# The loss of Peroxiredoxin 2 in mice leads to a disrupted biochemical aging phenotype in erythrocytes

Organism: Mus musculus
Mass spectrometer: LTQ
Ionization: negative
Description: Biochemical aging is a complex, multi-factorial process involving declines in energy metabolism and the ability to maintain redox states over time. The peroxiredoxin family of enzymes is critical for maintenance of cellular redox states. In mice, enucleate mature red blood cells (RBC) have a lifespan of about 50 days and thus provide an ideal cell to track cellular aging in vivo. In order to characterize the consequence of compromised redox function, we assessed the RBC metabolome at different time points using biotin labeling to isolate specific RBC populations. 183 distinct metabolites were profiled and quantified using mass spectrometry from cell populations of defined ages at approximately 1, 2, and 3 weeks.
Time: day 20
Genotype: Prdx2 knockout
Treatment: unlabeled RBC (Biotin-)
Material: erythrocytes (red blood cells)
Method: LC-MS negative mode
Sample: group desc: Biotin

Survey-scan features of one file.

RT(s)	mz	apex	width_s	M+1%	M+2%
348	396.6	7.0e3	3	-	-
348	305.3	6.8e3	14	-	-
348	262.3	4.7e3	5	-	-
348	510.7	1.6e4	2	-	-
348	561.6	1.3e4	12	-	-
348	482.5	1.2e4	2	-	-
348	410.6	1.1e4	4	-	-
348	813.5	1.0e4	6	-	-
348	442.6	1.0e4	8	-	-
348	691.5	9.0e3	2	-	-
348	695.5	8.6e3	4	-	-
348	118.2	6.6e3	24	-	-
348	682.1	6.3e3	6	-	-
348	569.9	6.3e3	3	-	-
348	463.9	6.1e3	4	-	-
348	377.2	4.8e3	10	-	-
348	393.8	4.0e3	2	-	-
348	887.4	1.5e4	3	-	-
348	817.6	9.2e3	6	-	-
348	383.4	8.5e3	5	-	-
348	616.5	8.4e3	4	-	-
348	541.3	7.2e3	3	-	-
348	539.6	6.2e3	2	-	-
348	723.6	6.0e3	8	-	-
348	680.6	5.7e3	3	-	-
348	725.8	5.5e3	3	-	-
348	733.5	4.9e3	11	-	-
348	378.3	4.0e3	3	-	-
349	696.6	1.6e4	2	-	-
349	497.1	1.6e4	2	-	-
349	748.5	1.3e4	4	-	-
349	588.2	1.1e4	3	-	-
349	357.3	1.0e4	2	-	-
349	562.8	1.0e4	3	-	-
349	395.6	9.8e3	4	-	-
349	716.9	9.4e3	3	-	-
349	341.4	7.5e3	11	-	-
349	709.7	7.0e3	7	-	-
349	233.2	1.6e4	5	-	-
349	354.6	1.4e4	10	-	-
